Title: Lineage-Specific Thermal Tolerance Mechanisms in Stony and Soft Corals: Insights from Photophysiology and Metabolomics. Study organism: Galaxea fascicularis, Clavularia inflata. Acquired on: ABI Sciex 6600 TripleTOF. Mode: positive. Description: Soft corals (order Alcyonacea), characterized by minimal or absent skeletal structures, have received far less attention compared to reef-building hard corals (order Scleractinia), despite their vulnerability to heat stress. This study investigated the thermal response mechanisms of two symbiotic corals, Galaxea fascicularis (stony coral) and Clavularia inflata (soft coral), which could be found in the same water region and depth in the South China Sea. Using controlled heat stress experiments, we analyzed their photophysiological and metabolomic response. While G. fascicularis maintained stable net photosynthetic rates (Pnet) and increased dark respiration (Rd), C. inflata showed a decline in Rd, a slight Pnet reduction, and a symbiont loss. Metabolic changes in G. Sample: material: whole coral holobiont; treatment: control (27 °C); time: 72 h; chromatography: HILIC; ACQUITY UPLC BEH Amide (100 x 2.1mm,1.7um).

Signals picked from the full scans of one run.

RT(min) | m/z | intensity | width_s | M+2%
0.35 | 799.315 | 1.7e7 | 2 | -
0.37 | 409.172 | 2.0e8 | 3 | 3
0.37 | 504.209 | 4.4e7 | 3 | 3
0.37 | 457.193 | 3.4e7 | 3 | -
0.37 | 453.198 | 3.3e7 | 3 | -
0.37 | 582.241 | 2.5e7 | 3 | -
0.37 | 578.246 | 2.4e7 | 3 | -
0.38 | 395.156 | 2.2e7 | 3 | -
0.38 | 376.162 | 2.0e7 | 5 | -
0.39 | 635.231 | 9.9e7 | 3 | -
0.39 | 679.257 | 4.9e7 | 3 | 10
0.39 | 771.283 | 4.1e7 | 3 | 10
0.39 | 439.183 | 1.7e7 | 4 | -
0.40 | 646.236 | 2.8e8 | 3 | 7
0.40 | 549.194 | 2.4e8 | 3 | -
0.40 | 478.194 | 3.3e7 | 4 | 5
0.40 | 803.273 | 2.9e7 | 4 | 9
0.40 | 789.257 | 2.6e7 | 4 | 11
0.40 | 808.288 | 2.3e7 | 7 | -
0.40 | 794.270 | 2.3e7 | 4 | 12
0.40 | 535.179 | 2.1e7 | 3 | -
0.41 | 424.146 | 6.9e7 | 3 | -
0.41 | 554.210 | 5.0e7 | 3 | 7
0.41 | 632.220 | 4.9e7 | 3 | 9
0.41 | 750.246 | 4.1e7 | 3 | 8
0.41 | 510.184 | 3.8e7 | 4 | 5
0.41 | 764.261 | 3.7e7 | 5 | 12
0.41 | 903.324 | 2.2e7 | 5 | 12
0.41 | 917.341 | 1.8e7 | 5 | -
0.42 | 521.188 | 7.1e8 | 3 | 5
0.42 | 507.172 | 9.9e7 | 3 | 3
0.42 | 664.210 | 9.4e7 | 3 | 6
0.42 | 678.225 | 9.1e7 | 3 | 6
0.42 | 413.167 | 3.3e7 | 3 | -
0.42 | 543.170 | 2.1e7 | 3 | -
0.44 | 778.277 | 6.9e7 | 3 | 12
0.44 | 792.293 | 5.5e7 | 4 | -
0.44 | 669.225 | 2.6e7 | 3 | 10
0.44 | 625.199 | 2.6e7 | 4 | 10
0.44 | 683.241 | 2.2e7 | 3 | 10
0.44 | 522.219 | 1.9e7 | 3 | -
0.45 | 489.198 | 2.1e8 | 3 | 5
0.45 | 576.261 | 4.0e7 | 2 | -
0.45 | 553.178 | 3.9e7 | 3 | -
0.45 | 662.231 | 2.0e7 | 3 | -
0.46 | 396.140 | 6.9e7 | 3 | -
0.46 | 539.162 | 4.9e7 | 3 | -
0.46 | 667.246 | 3.9e7 | 3 | -
0.46 | 732.273 | 3.7e7 | 3 | 11
0.46 | 901.346 | 3.4e7 | 4 | -
0.46 | 718.257 | 2.7e7 | 3 | -
0.46 | 639.215 | 2.5e7 | 5 | -
0.46 | 887.330 | 2.2e7 | 3 | -
0.46 | 454.157 | 1.7e7 | 3 | -
0.47 | 537.183 | 8.7e7 | 3 | 6
0.47 | 762.283 | 6.2e7 | 3 | -
0.47 | 653.230 | 5.8e7 | 3 | 7
0.47 | 397.172 | 1.7e7 | 3 | -
0.48 | 707.289 | 1.0e8 | 3 | -
0.48 | 776.299 | 8.8e7 | 4 | -
0.48 | 822.304 | 7.2e7 | 3 | 11
0.48 | 836.319 | 6.7e7 | 4 | 13
0.48 | 651.251 | 5.9e7 | 3 | -
0.48 | 637.235 | 4.6e7 | 3 | -
0.48 | 551.199 | 4.0e7 | 3 | -
0.48 | 947.352 | 3.4e7 | 3 | 16
0.48 | 693.273 | 3.3e7 | 3 | -
0.48 | 523.168 | 3.1e7 | 3 | -
0.48 | 961.367 | 2.9e7 | 3 | 17
0.48 | 832.337 | 2.3e7 | 2 | -
0.48 | 690.262 | 2.0e7 | 4 | -
0.48 | 890.330 | 2.0e7 | 3 | 15
0.49 | 582.241 | 2.3e8 | 3 | -
0.49 | 565.214 | 1.2e8 | 3 | 5
0.49 | 568.225 | 6.7e7 | 3 | -
0.49 | 440.166 | 5.9e7 | 3 | -
0.49 | 412.135 | 5.1e7 | 2 | -
0.49 | 765.282 | 3.6e7 | 4 | -
0.49 | 697.256 | 3.1e7 | 3 | -
0.49 | 429.373 | 2.6e7 | 2 | -
0.49 | 587.196 | 2.5e7 | 3 | -
0.49 | 711.272 | 2.4e7 | 3 | -
0.49 | 603.170 | 1.8e7 | 3 | -
0.50 | 804.329 | 4.2e8 | 2 | -
0.50 | 1047.404 | 5.0e7 | 3 | 15
0.50 | 769.402 | 2.1e7 | 2 | -
0.51 | 679.282 | 1.4e9 | 3 | 9
0.51 | 665.267 | 9.9e8 | 3 | 8
0.51 | 790.314 | 2.4e8 | 3 | -
0.51 | 936.371 | 2.2e8 | 3 | 15
0.51 | 950.387 | 1.1e8 | 3 | -
0.51 | 922.355 | 9.1e7 | 3 | -
0.51 | 701.263 | 7.8e7 | 3 | -
0.51 | 687.248 | 6.1e7 | 2 | -
0.51 | 647.256 | 5.6e7 | 3 | -
0.51 | 73.919 | 5.1e7 | 2 | -
0.51 | 717.237 | 3.6e7 | 3 | -
0.51 | 779.298 | 3.1e7 | 3 | -
0.51 | 649.271 | 2.6e7 | 2 | -
0.51 | 793.316 | 1.9e7 | 2 | -
0.52 | 554.234 | 1.2e9 | 3 | 6
0.52 | 811.324 | 5.8e8 | 3 | 12
0.52 | 797.308 | 3.0e8 | 2 | 12
0.52 | 825.339 | 2.8e8 | 3 | -
0.52 | 549.219 | 1.0e8 | 3 | -
0.52 | 654.251 | 6.2e7 | 3 | 12
0.52 | 529.204 | 5.2e7 | 4 | -
0.52 | 640.235 | 3.5e7 | 8 | -
0.52 | 576.216 | 2.9e7 | 4 | -
0.52 | 703.222 | 2.4e7 | 3 | -
0.52 | 635.255 | 1.6e7 | 3 | -
0.52 | 685.370 | 1.6e7 | 2 | -
0.53 | 540.219 | 1.3e9 | 5 | 5
0.53 | 686.277 | 5.3e8 | 3 | 9
0.53 | 700.292 | 2.0e8 | 3 | -
0.53 | 526.203 | 4.4e7 | 10 | 6
0.53 | 695.277 | 4.0e7 | 3 | -
0.53 | 562.200 | 3.5e7 | 3 | -
0.53 | 681.260 | 3.2e7 | 2 | -
0.53 | 674.267 | 3.1e7 | 7 | -
0.53 | 519.307 | 2.8e7 | 3 | -
0.53 | 524.224 | 2.5e7 | 4 | -
0.53 | 76.253 | 2.3e7 | 2 | -
0.55 | 429.187 | 2.2e9 | 3 | 4
0.55 | 384.165 | 4.2e7 | 3 | -
0.55 | 451.169 | 3.1e7 | 3 | -
0.55 | 662.317 | 2.3e7 | 3 | -
0.55 | 510.209 | 2.1e7 | 5 | -
0.55 | 546.306 | 2.0e7 | 3 | -
0.55 | 384.179 | 1.8e7 | 5 | -
0.55 | 334.238 | 1.7e7 | 3 | -
0.55 | 245.056 | 1.7e7 | 3 | -
0.56 | 415.171 | 2.4e9 | 3 | 3
0.56 | 304.139 | 3.3e8 | 5 | -
0.56 | 561.229 | 2.7e8 | 2 | 5
0.56 | 337.103 | 1.9e8 | 3 | -
0.56 | 265.082 | 6.8e7 | 3 | -
0.56 | 570.229 | 6.2e7 | 3 | 6
0.56 | 370.149 | 5.2e7 | 3 | -
0.56 | 311.124 | 4.6e7 | 3 | -
0.56 | 556.214 | 4.5e7 | 3 | -
0.56 | 337.139 | 4.2e7 | 3 | -
0.56 | 437.153 | 3.8e7 | 3 | -
0.56 | 268.129 | 3.3e7 | 5 | -
0.56 | 412.172 | 2.8e7 | 3 | -
0.56 | 584.245 | 2.5e7 | 5 | -
0.56 | 385.162 | 2.5e7 | 5 | -
0.56 | 399.177 | 1.9e7 | 4 | -
0.56 | 341.134 | 1.8e7 | 4 | -
0.56 | 576.246 | 1.8e7 | 3 | -
0.57 | 547.214 | 2.0e8 | 3 | -
0.57 | 634.323 | 7.3e7 | 2 | -
0.57 | 515.224 | 5.3e7 | 3 | -
0.57 | 424.171 | 4.8e7 | 5 | -
0.57 | 456.198 | 4.6e7 | 2 | -
0.57 | 560.286 | 3.9e7 | 2 | -
0.57 | 583.414 | 3.5e7 | 3 | -
0.57 | 562.301 | 3.3e7 | 3 | -
0.57 | 542.198 | 2.9e7 | 4 | -
0.57 | 745.354 | 2.4e7 | 3 | -
0.57 | 436.172 | 2.2e7 | 4 | -
0.57 | 459.197 | 1.9e7 | 3 | -
0.57 | 574.301 | 1.8e7 | 2 | -
0.57 | 483.198 | 1.8e7 | 3 | -
0.57 | 461.213 | 1.7e7 | 2 | -
0.57 | 576.317 | 1.6e7 | 2 | -
0.58 | 533.255 | 1.7e8 | 3 | -
0.58 | 620.307 | 1.6e8 | 3 | 9
0.58 | 297.185 | 1.3e8 | 3 | -
0.58 | 501.208 | 8.6e7 | 3 | -
0.58 | 533.198 | 5.8e7 | 5 | -
0.58 | 315.195 | 5.0e7 | 3 | -
0.58 | 528.183 | 4.9e7 | 3 | -
0.58 | 469.306 | 3.9e7 | 2 | -
0.58 | 614.256 | 3.1e7 | 3 | -
0.58 | 410.156 | 3.0e7 | 5 | -
0.58 | 472.193 | 3.0e7 | 3 | -
0.58 | 445.182 | 2.9e7 | 3 | -
0.58 | 345.254 | 2.5e7 | 3 | -
0.58 | 600.240 | 2.4e7 | 3 | -
0.58 | 535.204 | 2.2e7 | 6 | -
0.58 | 361.248 | 2.2e7 | 3 | -
0.58 | 386.135 | 2.0e7 | 3 | -
0.58 | 514.292 | 1.8e7 | 4 | -
0.58 | 582.406 | 1.6e7 | 4 | -
0.59 | 290.123 | 5.0e8 | 4 | 3
0.59 | 391.150 | 2.6e8 | 3 | -
0.59 | 258.097 | 2.4e8 | 4 | -
0.59 | 154.014 | 6.2e7 | 5 | -
0.59 | 403.139 | 5.6e7 | 2 | -
0.59 | 212.055 | 4.6e7 | 4 | -
0.59 | 411.176 | 4.6e7 | 3 | -
0.59 | 560.265 | 3.3e7 | 2 | -
0.59 | 423.176 | 2.8e7 | 2 | -
0.59 | 180.029 | 2.8e7 | 5 | -
0.59 | 136.003 | 2.8e7 | 5 | -
0.59 | 353.244 | 2.0e7 | 2 | -
0.59 | 143.082 | 1.7e7 | 3 | -
0.59 | 184.060 | 1.6e7 | 4 | -
0.60 | 672.261 | 3.3e8 | 3 | -
